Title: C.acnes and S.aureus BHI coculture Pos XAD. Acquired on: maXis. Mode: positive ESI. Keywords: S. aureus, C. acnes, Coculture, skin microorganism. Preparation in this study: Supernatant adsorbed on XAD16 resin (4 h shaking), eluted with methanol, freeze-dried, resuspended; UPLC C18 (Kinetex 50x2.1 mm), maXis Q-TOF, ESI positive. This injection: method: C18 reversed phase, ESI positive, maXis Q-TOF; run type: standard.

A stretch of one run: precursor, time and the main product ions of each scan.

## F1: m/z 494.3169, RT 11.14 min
LARGE (> 33 %)	253.0418 309.1043 365.1670
MEDIUM (8–33 %)	310.1069 366.1681 421.2281 477.2917
SMALL (≤ 8 %)	105.0738 119.0908 133.0874 147.1170 238.9988 365.1171 367.1725 383.1737 422.2300 439.2409 491.2878

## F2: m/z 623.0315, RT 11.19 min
LARGE (> 33 %)	477.9908 540.0043 623.0347
MEDIUM (8–33 %)	351.9551 353.9549 393.9716 395.9678 413.9746 415.9696 455.9862 457.9795 475.9931 541.0008 558.0146
SMALL (≤ 8 %)	247.9249 269.9333 289.9411 478.9934

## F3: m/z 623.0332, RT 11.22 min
LARGE (> 33 %)	477.9837 540.0049 623.0329
MEDIUM (8–33 %)	329.9602 331.9510 351.9584 353.9460 393.9714 395.9653 413.9733 415.9714 455.9898 457.9755 475.9975 540.9965 558.0165 559.0214
SMALL (≤ 8 %)	245.9395

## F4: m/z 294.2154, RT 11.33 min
LARGE (> 33 %)	221.1647 249.1594 294.2186
MEDIUM (8–33 %)	125.0757 126.0767 136.1057 137.0718 162.0923 178.1272 191.1157 237.1174 247.1460 250.1624
SMALL (≤ 8 %)	133.1040 191.0467 222.1663 239.9919 248.1502

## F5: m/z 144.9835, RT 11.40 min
LARGE (> 33 %)	121.9679 123.9658
MEDIUM (8–33 %)	103.9588 116.9736
SMALL (≤ 8 %)	107.0637 120.9790 133.9495

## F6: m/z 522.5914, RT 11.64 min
LARGE (> 33 %)	522.5933
SMALL (≤ 8 %)	281.1573 295.0390 298.3527 353.1655 392.1346 441.7992 520.3363

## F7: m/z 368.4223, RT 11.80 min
LARGE (> 33 %)	368.4248
SMALL (≤ 8 %)	109.0680 163.0162 163.0381 199.0017 206.1164 211.0255 244.9775

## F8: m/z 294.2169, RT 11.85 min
LARGE (> 33 %)	221.1654 249.1594
MEDIUM (8–33 %)	121.1049 125.0724 137.0688 216.0058 233.0711 237.1196 247.1437 250.1598 294.2180
SMALL (≤ 8 %)	134.0983 138.0692 164.1112 165.1060 222.1612 248.1355 254.2908

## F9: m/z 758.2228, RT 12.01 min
LARGE (> 33 %)	167.0569 225.0437 239.0932 299.0630 359.0268
MEDIUM (8–33 %)	149.0462 221.0823 281.0541 300.0618 301.0630 344.9779 355.0666 356.0690 360.0292 361.0260 415.0386 416.0392 430.0803

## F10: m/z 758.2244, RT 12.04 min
LARGE (> 33 %)	167.0562 239.0939 299.0615 359.0288
MEDIUM (8–33 %)	225.0436 226.0440 281.0488 285.0072 300.0625 301.0562 344.9765 355.0676 360.0291 415.0347 416.0389 429.0890 503.1096
SMALL (≤ 8 %)	221.0845

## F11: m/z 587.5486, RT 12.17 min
LARGE (> 33 %)	587.5477
SMALL (≤ 8 %)	133.9646 259.1171 315.1989 340.1043 353.1165 584.5797 585.3787

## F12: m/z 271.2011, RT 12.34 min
LARGE (> 33 %)	168.1036 225.1601
MEDIUM (8–33 %)	97.0715 98.0638 112.0769 140.1089 167.1189 169.0841 207.1503 226.1459 227.1446
SMALL (≤ 8 %)	138.0903 156.1034 168.0739 172.0559 206.1181 224.1256 271.1991

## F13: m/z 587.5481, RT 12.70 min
LARGE (> 33 %)	587.5466
SMALL (≤ 8 %)	133.0905 149.0200

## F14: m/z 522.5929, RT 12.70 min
LARGE (> 33 %)	522.5960
MEDIUM (8–33 %)	299.3542
SMALL (≤ 8 %)	163.1480 171.0026 182.1642 263.0285 270.3145 271.3212 298.3516 311.3135

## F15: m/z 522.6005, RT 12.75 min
LARGE (> 33 %)	522.5951
SMALL (≤ 8 %)	130.1592 162.0531 229.0376 262.0963 270.3132 280.9969

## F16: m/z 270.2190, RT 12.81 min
LARGE (> 33 %)	225.1597 226.1476
MEDIUM (8–33 %)	122.1004 140.1083 167.1203 168.1026 169.0969 207.1496 224.1294 227.1519
SMALL (≤ 8 %)	98.0663 126.0894 152.0735 180.1459 203.0721 205.0179 225.1299 226.2552

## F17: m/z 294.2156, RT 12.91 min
LARGE (> 33 %)	249.1575 294.2157
MEDIUM (8–33 %)	125.0745 137.0710 162.0851 193.1369 216.0047 221.1702 247.1429 248.1656 250.1592 254.2863 292.1996
SMALL (≤ 8 %)	135.9704 184.0300 234.1172 235.1333 257.9952

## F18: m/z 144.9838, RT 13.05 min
LARGE (> 33 %)	121.9689
MEDIUM (8–33 %)	123.9662 131.9629
SMALL (≤ 8 %)	102.9796 121.9469 122.9708

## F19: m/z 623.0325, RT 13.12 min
LARGE (> 33 %)	540.0045 623.0322
MEDIUM (8–33 %)	331.9535 393.9704 413.9750 415.9716 455.9857 475.9927 477.9893 541.0067 558.0157
SMALL (≤ 8 %)	289.9402 351.9568 353.9580 373.9608 395.9713 457.9884 478.9890

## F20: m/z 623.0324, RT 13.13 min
LARGE (> 33 %)	477.9870 540.0056 558.0157 623.0322
MEDIUM (8–33 %)	289.9419 331.9510 351.9589 393.9693 413.9757 415.9710 455.9875 475.9919 541.0071
SMALL (≤ 8 %)	125.9935 329.9579 353.9547 457.9805 559.0193

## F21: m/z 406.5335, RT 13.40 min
LARGE (> 33 %)	108.9580 131.9771 149.0144 164.9840 165.9850 169.9919 219.8745 224.1314 254.9656 337.2000 339.2236
MEDIUM (8–33 %)	110.0252 138.0857 162.9722 166.9842 167.0245 247.9298 257.9638

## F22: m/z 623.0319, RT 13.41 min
LARGE (> 33 %)	477.9886 540.0065 558.0173 623.0326
MEDIUM (8–33 %)	331.9531 351.9581 393.9695 413.9764 415.9732 455.9879 475.9926 541.0089
SMALL (≤ 8 %)	289.9438 353.9561 395.9660 457.9828 478.9851 559.0200

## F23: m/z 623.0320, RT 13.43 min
LARGE (> 33 %)	477.9896 540.0056 623.0322
MEDIUM (8–33 %)	331.9530 393.9716 413.9769 415.9719 455.9879 475.9922 541.0090 558.0175
SMALL (≤ 8 %)	289.9430 329.9575 351.9611 353.9563 391.9740 457.9828 478.9863

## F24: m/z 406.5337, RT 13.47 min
LARGE (> 33 %)	112.0762 164.9865 166.9922 182.9996 187.9990 218.8964 267.9507 294.9113 331.9556 337.1984 342.8560
MEDIUM (8–33 %)	146.9651 158.9669 193.0027 193.1184 223.0221 266.1514 313.1614

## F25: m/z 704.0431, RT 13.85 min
LARGE (> 33 %)	644.0178
MEDIUM (8–33 %)	622.0322 645.0199
SMALL (≤ 8 %)	278.9460 294.8889 360.9289 377.1344 387.8478 540.7311 546.3579 602.0359 616.7530 623.0578

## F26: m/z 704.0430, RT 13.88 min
LARGE (> 33 %)	644.0118
MEDIUM (8–33 %)	622.0305 645.0096
SMALL (≤ 8 %)	298.8787 369.8464 390.8785 398.2799 449.0699 471.8783 503.2993 526.0619 550.3235 559.0392 584.1669 602.0301 631.9683 643.9211

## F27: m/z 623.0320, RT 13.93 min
LARGE (> 33 %)	477.9884 540.0062 558.0155 623.0322
MEDIUM (8–33 %)	331.9532 393.9700 413.9754 415.9718 455.9861 475.9931 541.0085
SMALL (≤ 8 %)	287.9463 289.9421 351.9604 353.9534 373.9628 457.9832 559.0177

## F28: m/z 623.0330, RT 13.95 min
LARGE (> 33 %)	477.9886 540.0055 623.0328
MEDIUM (8–33 %)	331.9541 393.9703 413.9763 415.9720 455.9867 475.9934 541.0077 558.0176
SMALL (≤ 8 %)	269.9362 289.9429 291.9363 351.9604 353.9534 373.9639 457.9829
